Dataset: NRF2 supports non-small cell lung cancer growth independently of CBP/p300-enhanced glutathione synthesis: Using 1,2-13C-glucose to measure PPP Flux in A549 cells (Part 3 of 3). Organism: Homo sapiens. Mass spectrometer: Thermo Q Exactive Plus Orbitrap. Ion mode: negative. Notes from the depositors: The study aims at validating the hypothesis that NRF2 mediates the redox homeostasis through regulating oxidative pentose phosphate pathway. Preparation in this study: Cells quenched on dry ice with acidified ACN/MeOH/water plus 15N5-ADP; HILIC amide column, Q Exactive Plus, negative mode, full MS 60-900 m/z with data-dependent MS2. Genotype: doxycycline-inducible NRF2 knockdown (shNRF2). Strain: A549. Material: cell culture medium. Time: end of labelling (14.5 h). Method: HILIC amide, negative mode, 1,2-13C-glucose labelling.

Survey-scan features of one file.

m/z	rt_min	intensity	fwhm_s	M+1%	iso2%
60.001	7.21	1.0e5	1	-	-
155.063	7.22	1.0e5	4	-	-
135.944	7.22	6.8e5	5	-	-
60.031	7.22	1.5e5	4	-	-
155.007	7.22	1.1e5	5	-	-
116.933	7.23	3.9e5	6	-	-
60.019	7.23	1.8e5	2	-	-
125.899	7.23	1.8e5	3	-	-
117.927	7.26	9.9e5	2	-	-
116.933	7.26	3.8e5	2	-	-
136.990	7.27	4.7e5	9	-	-
125.899	7.28	1.8e5	4	-	-
135.944	7.30	7.0e5	2	-	-
60.001	7.30	1.4e5	7	-	-
154.938	7.30	1.0e5	7	-	-
116.933	7.31	3.8e5	4	-	-
125.899	7.32	1.7e5	2	-	-
117.927	7.33	1.0e6	4	-	-
61.972	7.33	1.9e5	2	-	-
137.026	7.33	7.7e4	9	-	-
136.990	7.34	5.1e5	15	-	-
62.003	7.35	2.4e5	7	-	-
125.899	7.35	1.9e5	2	-	-
60.031	7.35	1.5e5	6	-	-
76.969	7.35	1.2e5	13	-	-
155.063	7.35	9.7e4	7	-	-
94.979	7.36	1.3e6	6	-	-
117.927	7.36	1.0e6	2	-	-
217.011	7.36	1.4e5	8	-	-
155.007	7.36	1.1e5	9	-	-
156.000	7.36	8.1e5	210	-	-
135.944	7.37	7.7e5	4	-	-
125.899	7.38	1.8e5	3	-	-
135.944	7.40	6.8e5	2	-	-
125.899	7.41	1.7e5	2	-	-
123.901	7.42	5.6e5	14	-	-
135.944	7.43	7.2e5	1	-	-
116.933	7.43	4.0e5	1	-	-
155.009	7.43	8.9e4	3	-	-
117.927	7.43	1.1e6	4	-	-
116.933	7.44	4.4e5	2	-	-
117.927	7.45	1.0e6	3	-	-
135.944	7.45	7.4e5	6	-	-
155.005	7.45	1.6e5	2	-	-
125.899	7.46	2.0e5	5	-	-
155.063	7.46	9.8e4	5	-	-
154.938	7.49	9.8e4	4	-	-
94.979	7.49	1.2e6	4	-	-
142.019	7.49	3.0e5	14	-	-
116.933	7.50	3.7e5	3	-	-
155.006	7.51	9.9e4	3	-	-
125.899	7.52	2.0e5	2	-	-
137.026	7.52	9.1e4	3	-	-
76.968	7.53	1.2e5	2	-	-
94.979	7.53	1.3e6	2	4	-
123.901	7.53	5.2e5	2	-	-
116.933	7.53	4.5e5	2	-	-
155.064	7.53	1.0e5	3	-	-
217.011	7.54	1.3e5	14	-	-
155.007	7.55	9.9e4	5	-	-
125.899	7.56	2.0e5	3	-	-
94.979	7.57	1.2e6	1	-	-
135.944	7.57	8.4e5	3	-	-
134.046	7.58	4.7e5	38	-	-
94.979	7.59	1.3e6	2	-	-
117.927	7.59	1.2e6	14	-	-
137.026	7.59	9.2e4	8	-	-
125.899	7.59	2.2e5	3	-	-
62.003	7.60	2.6e5	5	-	-
155.063	7.60	1.0e5	6	-	-
243.033	7.61	8.9e4	5	-	-
123.901	7.62	5.9e5	11	-	-
94.979	7.62	1.3e6	9	-	-
125.899	7.64	1.9e5	5	-	-
154.938	7.64	1.1e5	4	-	-
217.011	7.64	1.4e5	5	-	-
136.990	7.65	4.6e5	10	-	-
60.019	7.66	2.0e5	2	-	-
60.031	7.67	1.5e5	7	-	-
116.933	7.67	4.3e5	1	-	-
116.933	7.70	4.4e5	1	-	-
154.940	7.70	7.9e4	2	-	-
155.063	7.71	1.1e5	7	-	-
155.007	7.72	1.1e5	10	-	-
135.944	7.74	7.1e5	4	-	-
125.899	7.75	2.0e5	5	-	-
60.001	7.75	1.4e5	4	-	-
99.924	7.75	1.2e5	24	-	-
155.007	7.75	1.1e5	6	-	-
154.938	7.75	1.1e5	5	-	-
377.062	7.75	1.0e5	5	-	-
106.040	7.75	7.3e4	2	-	-
94.979	7.76	1.2e6	2	-	-
125.899	7.76	1.6e5	2	-	-
76.969	7.78	1.2e5	9	-	-
123.901	7.78	5.9e5	5	-	-
116.933	7.78	4.7e5	7	-	-
134.046	7.78	4.5e5	7	-	-
60.019	7.79	2.2e5	4	-	-
61.019	7.79	1.5e5	2	-	-
60.031	7.80	1.4e5	4	-	-
117.927	7.81	1.1e6	8	-	-
125.899	7.81	2.0e5	2	-	-
60.001	7.82	1.3e5	3	-	-
154.940	7.82	8.4e4	3	-	-
125.899	7.83	1.8e5	2	-	-
155.007	7.83	1.0e5	4	-	-
116.968	7.83	8.3e4	3	-	-
155.062	7.84	1.0e5	3	-	-
135.944	7.84	7.3e5	2	-	-
125.899	7.85	2.0e5	2	-	-
123.901	7.86	5.9e5	5	-	-
154.938	7.86	1.2e5	3	-	-
116.886	7.86	7.6e4	2	-	-
61.971	7.87	2.6e5	3	-	-
321.065	7.87	9.2e4	3	-	-
137.026	7.88	1.2e5	9	-	-
155.006	7.89	1.1e5	7	-	-
116.968	7.90	7.6e4	4	-	-
117.927	7.90	1.1e6	8	-	-
99.924	7.90	1.1e5	13	-	-
155.063	7.90	1.1e5	4	-	-
94.979	7.92	1.2e6	6	-	-
154.938	7.94	1.1e5	4	-	-
137.026	7.95	7.1e4	2	-	-
125.899	7.96	2.4e5	6	-	-
60.019	7.98	2.1e5	4	-	-
62.003	7.98	2.7e5	3	-	-
60.031	7.98	1.4e5	3	-	-
